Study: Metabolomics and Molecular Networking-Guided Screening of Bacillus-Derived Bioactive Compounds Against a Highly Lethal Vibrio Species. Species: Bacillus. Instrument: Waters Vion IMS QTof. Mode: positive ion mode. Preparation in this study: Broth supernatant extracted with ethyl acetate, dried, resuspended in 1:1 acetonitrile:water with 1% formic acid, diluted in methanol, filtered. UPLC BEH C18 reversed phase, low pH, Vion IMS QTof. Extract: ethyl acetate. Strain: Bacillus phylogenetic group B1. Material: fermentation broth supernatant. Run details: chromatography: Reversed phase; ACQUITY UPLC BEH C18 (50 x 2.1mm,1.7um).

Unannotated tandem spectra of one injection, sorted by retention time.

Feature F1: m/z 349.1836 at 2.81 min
[349.1840,999]

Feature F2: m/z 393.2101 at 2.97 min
[393.2106,999]

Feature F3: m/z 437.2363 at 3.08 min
[437.2365,999]

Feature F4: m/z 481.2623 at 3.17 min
[481.2629,999]

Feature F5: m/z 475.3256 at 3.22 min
[322.2498,20] | [453.3435,23] | [475.3261,999]

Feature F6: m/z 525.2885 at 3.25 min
[525.2887,999]

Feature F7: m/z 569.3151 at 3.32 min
[569.3151,999]

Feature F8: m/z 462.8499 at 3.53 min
[228.1599,749] | [322.2504,999] | [435.3343,667]

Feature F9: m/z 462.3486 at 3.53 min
[228.1599,749] | [322.2504,999] | [435.3343,667]

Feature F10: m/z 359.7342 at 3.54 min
[228.1569,871] | [247.1118,821] | [265.1248,999] | [342.1854,835] | [344.2215,730]

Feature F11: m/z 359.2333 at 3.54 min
[228.1569,872] | [247.1118,821] | [265.1248,999] | [342.1854,835] | [344.2215,730]

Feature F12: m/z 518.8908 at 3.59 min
[322.2488,999] | [341.2460,520] | [408.2838,386] | [435.3343,669]

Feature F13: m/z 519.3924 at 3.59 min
[322.2488,999] | [341.2460,520] | [408.2838,386] | [435.3343,669]

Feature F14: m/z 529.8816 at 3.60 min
[322.2488,999] | [341.2460,520] | [408.2838,386] | [435.3343,669]

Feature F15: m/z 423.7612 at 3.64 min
[228.1572,545] | [237.1449,623] | [247.1123,270] | [249.1426,280] | [251.1345,234] | [264.1402,265] | [265.1230,612] | [276.1766,182] | [284.6843,353] | [293.6872,406] | [294.1863,180] | [342.1888,411] | [344.2194,691] | [350.2287,196] | [359.2108,231] | [360.1961,999] | [363.2318,156] | [376.1687,199] | [377.2226,288] | [378.2092,685] | [406.7707,279] | [415.7751,665] | [416.2766,330]

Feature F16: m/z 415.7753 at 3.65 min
[228.1572,545] | [237.1449,623] | [247.1123,270] | [249.1426,280] | [251.1345,234] | [264.1402,265] | [265.1230,612] | [276.1766,182] | [284.6843,353] | [293.6872,406] | [294.1863,180] | [342.1888,411] | [344.2194,691] | [350.2287,196] | [359.2108,231] | [360.1961,999] | [363.2318,156] | [376.1687,199] | [377.2226,288] | [378.2092,685] | [406.7707,279] | [415.7751,665]

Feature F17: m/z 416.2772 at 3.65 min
[228.1572,545] | [237.1449,623] | [247.1123,270] | [249.1426,280] | [251.1345,234] | [264.1402,265] | [265.1230,612] | [276.1766,182] | [284.6843,353] | [293.6872,406] | [294.1863,180] | [342.1888,411] | [344.2194,691] | [350.2287,196] | [359.2108,231] | [360.1961,999] | [363.2318,156] | [376.1687,199] | [377.2226,288] | [378.2092,685] | [406.7707,279] | [407.2733,152] | [416.2766,330]

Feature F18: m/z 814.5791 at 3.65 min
[661.5034,10] | [774.5873,48] | [792.5739,6] | [792.5971,162] | [814.5797,999]

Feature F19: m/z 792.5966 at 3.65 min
[322.2497,13] | [435.3350,22] | [548.4208,21] | [567.4302,5] | [661.5034,64] | [774.5873,295] | [792.5971,999]

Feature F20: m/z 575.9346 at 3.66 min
[322.2498,999] | [341.2439,864] | [408.2845,430] | [419.2865,681] | [435.3352,688] | [452.3605,680] | [453.3456,797] | [464.8275,411] | [521.3776,351] | [529.8850,609]

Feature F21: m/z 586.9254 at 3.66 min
[322.2498,999] | [341.2439,864] | [408.2845,430] | [419.2865,681] | [435.3352,688] | [452.3605,680] | [453.3456,796] | [464.8275,411] | [521.3776,350] | [529.8850,609] | [577.4199,608] | [586.9238,909]

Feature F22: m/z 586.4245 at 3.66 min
[322.2498,338] | [341.2439,292] | [408.2845,145] | [419.2865,230] | [435.3352,233] | [452.3605,230] | [453.3456,270] | [464.8275,139] | [521.3776,119] | [529.8850,206] | [577.4199,206] | [586.4248,999]

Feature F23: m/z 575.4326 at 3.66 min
[322.2498,999] | [341.2439,864] | [408.2845,430] | [419.2865,681] | [435.3352,688] | [452.3605,680] | [453.3456,797] | [464.8275,411] | [521.3776,351] | [529.8850,609]

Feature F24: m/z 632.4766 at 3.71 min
[228.1603,733] | [340.2618,220] | [454.3271,356] | [475.3261,999] | [566.4330,523]

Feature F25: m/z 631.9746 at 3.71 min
[228.1603,733] | [340.2618,220] | [454.3271,356] | [475.3261,999] | [566.4330,523] | [577.9188,81] | [631.9746,92]

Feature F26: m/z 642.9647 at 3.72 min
[228.1603,500] | [340.2618,150] | [454.3271,243] | [475.3261,682] | [475.8270,342] | [566.4330,357] | [577.9188,55] | [631.9746,63] | [633.9622,148] | [634.4573,88] | [642.9675,999]

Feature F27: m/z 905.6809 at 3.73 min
[887.6706,101] | [905.6830,999]

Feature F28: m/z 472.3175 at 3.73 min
[237.1444,136] | [265.1232,175] | [293.6871,248] | [294.1870,87] | [344.2220,86] | [350.2271,111] | [360.1991,121] | [362.2318,106] | [406.7719,104] | [454.3291,70] | [455.3251,52] | [463.3138,190] | [463.8171,92] | [464.3313,101] | [464.8328,63] | [472.3173,999]

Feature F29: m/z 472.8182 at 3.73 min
[237.1444,342] | [265.1232,439] | [293.6871,624] | [294.1870,217] | [344.2220,217] | [350.2271,279] | [360.1991,303] | [362.2318,265] | [406.7719,261] | [454.3291,176] | [455.3251,129] | [463.3138,478] | [463.8171,231] | [464.3313,254] | [464.8328,158] | [472.8189,999]

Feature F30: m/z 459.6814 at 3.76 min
[227.1760,999]

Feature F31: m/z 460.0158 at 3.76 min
[227.1760,999]

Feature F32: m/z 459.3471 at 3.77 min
[227.1760,999]

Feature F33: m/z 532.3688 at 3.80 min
[209.1652,784] | [226.1923,242] | [227.1760,256] | [228.1608,586] | [322.2498,970] | [339.2760,336] | [341.2442,456] | [435.3341,601] | [436.3273,239] | [452.3608,338] | [454.3306,329] | [532.3688,999]

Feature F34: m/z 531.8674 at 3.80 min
[209.1652,410] | [226.1923,127] | [227.1760,134] | [228.1608,307] | [322.2498,507] | [339.2760,176] | [341.2442,239] | [435.3341,314] | [436.3273,125] | [452.3608,177] | [454.3306,172] | [531.8678,999]

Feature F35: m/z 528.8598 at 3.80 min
[519.8533,118] | [520.3540,96] | [521.3793,127] | [528.8596,999]

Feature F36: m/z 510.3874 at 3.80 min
[209.1652,808] | [226.1923,249] | [227.1760,263] | [228.1608,604] | [322.2498,999] | [339.2760,346] | [341.2442,470] | [435.3341,619] | [436.3273,246] | [452.3608,348] | [454.3306,339]

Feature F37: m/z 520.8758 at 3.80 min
[209.1652,808] | [226.1923,249] | [227.1760,263] | [228.1608,604] | [322.2498,999] | [339.2760,346] | [341.2442,470] | [435.3341,619] | [436.3273,246] | [452.3608,348] | [454.3306,339]

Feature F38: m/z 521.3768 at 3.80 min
[209.1652,808] | [226.1923,249] | [227.1760,263] | [228.1608,604] | [322.2498,999] | [339.2760,346] | [341.2442,470] | [436.3273,246] | [452.3608,348] | [454.3306,339] | [521.3793,108]

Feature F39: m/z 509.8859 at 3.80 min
[209.1652,808] | [226.1923,249] | [227.1760,263] | [228.1608,604] | [322.2498,999] | [339.2760,346] | [341.2442,470] | [435.3341,619] | [436.3273,246] | [452.3608,348] | [454.3306,339]

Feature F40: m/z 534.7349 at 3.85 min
[452.3605,999]
